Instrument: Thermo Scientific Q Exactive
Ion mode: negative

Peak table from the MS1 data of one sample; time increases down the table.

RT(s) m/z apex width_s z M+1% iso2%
635 116.032 9.0e5 3 - - -
636 111.009 3.4e5 11 - - -
636 119.947 1.8e5 39 - - -
636 148.044 1.1e6 4 - - -
636 179.038 9.7e5 2 - - -
636 126.905 4.6e5 2 - - -
637 189.041 4.1e5 10 - - -
637 116.112 9.6e5 1 - - -
637 119.017 1.2e6 38 - - -
638 116.033 8.8e5 4 1 4 -
638 259.130 2.9e5 23 - - -
639 116.119 3.4e5 4 - - -
640 181.010 3.2e5 36 - - -
640 116.031 1.1e6 3 - - -
642 116.112 1.1e6 5 - - -
642 126.905 5.0e5 2 - - -
642 95.980 2.5e5 63 - - -
642 176.984 1.9e5 53 - - -
642 231.087 3.5e5 35 - - -
643 116.111 1.2e6 1 - - -
643 116.031 1.2e6 1 1 5 -
643 212.060 3.2e5 23 - - -
644 156.064 3.5e5 21 - - -
644 124.984 2.2e5 34 - - -
645 198.075 1.0e6 31 - - -
645 134.895 8.1e5 33 - - -
646 201.077 2.9e5 10 - - -
646 106.041 5.0e5 1 - - -
646 292.034 2.1e5 27 - - -
648 114.936 1.2e6 7 - - -
648 132.038 7.7e5 11 1 15 -
648 117.069 3.0e5 29 - - -
648 113.025 2.6e5 20 - - -
648 126.905 5.8e5 3 - - -
648 116.024 4.2e5 10 - - -
649 116.112 1.2e6 6 1 6 -
649 87.009 4.7e5 6 - - -
649 119.017 1.1e6 4 - - -
649 87.045 1.0e6 12 - - -
649 179.038 9.5e5 33 - - -
649 118.076 3.8e5 30 - - -
649 116.119 3.4e5 3 - - -
649 83.025 2.5e5 54 - - -
650 116.031 1.1e6 4 1 5 -
650 126.905 5.5e5 1 - - -
650 106.041 4.5e5 1 - - -
651 116.112 1.0e6 3 - - -
651 116.024 3.6e5 5 - - -
651 219.176 1.9e5 54 - - -
652 173.009 8.9e5 11 1 8 -
652 126.905 5.3e5 2 - - -
652 116.120 3.5e5 3 - - -
652 116.023 3.5e5 2 - - -
652 273.053 2.6e5 8 - - -
652 114.936 1.2e6 3 - - -
653 252.074 2.8e5 8 1 18 -
653 116.112 8.4e5 2 - - -
653 126.905 5.0e5 4 - - -
654 116.032 9.0e5 1 1 17 -
654 119.017 1.0e6 22 - - -
654 184.994 2.0e5 2 - - -
655 116.112 8.6e5 2 - - -
655 185.158 2.1e5 2 - - -
655 116.121 2.7e5 4 - - -
656 114.936 1.2e6 1 - - -
656 116.032 8.0e5 5 - - -
656 87.009 5.0e5 10 - - -
656 175.047 2.2e5 12 - - -
657 253.087 2.0e5 10 - - -
657 185.155 3.1e5 4 - - -
657 189.060 2.4e5 7 - - -
657 106.041 2.1e5 3 - - -
657 114.936 1.2e6 2 - - -
659 117.038 2.5e5 5 - - -
659 116.025 2.0e5 2 - - -
659 189.077 2.3e5 16 - - -
659 363.098 2.2e5 7 - - -
659 244.976 2.0e5 7 - - -
660 116.033 6.4e5 3 - - -
660 173.046 4.8e5 11 - - -
660 116.112 6.1e5 3 - - -
661 75.009 5.8e5 3 - - -
662 116.031 5.4e5 1 - - -
662 116.111 4.2e5 10 - - -
662 87.009 4.8e5 3 - - -
662 126.905 4.4e5 4 - - -
662 148.991 1.9e5 10 - - -
663 134.895 6.3e5 4 - - -
663 75.009 6.2e5 3 - - -
663 184.982 1.9e5 5 - - -
664 90.019 7.1e5 9 - - -
664 116.973 3.0e5 7 - - -
664 185.159 2.6e5 3 - - -
665 245.217 2.4e5 3 - - -
665 147.030 3.9e5 2 - - -
666 248.200 1.9e5 9 - - -
666 75.009 6.4e5 3 - - -
667 87.009 5.4e5 6 - - -
668 126.905 4.3e5 3 - - -
668 207.058 2.6e5 43 - - -
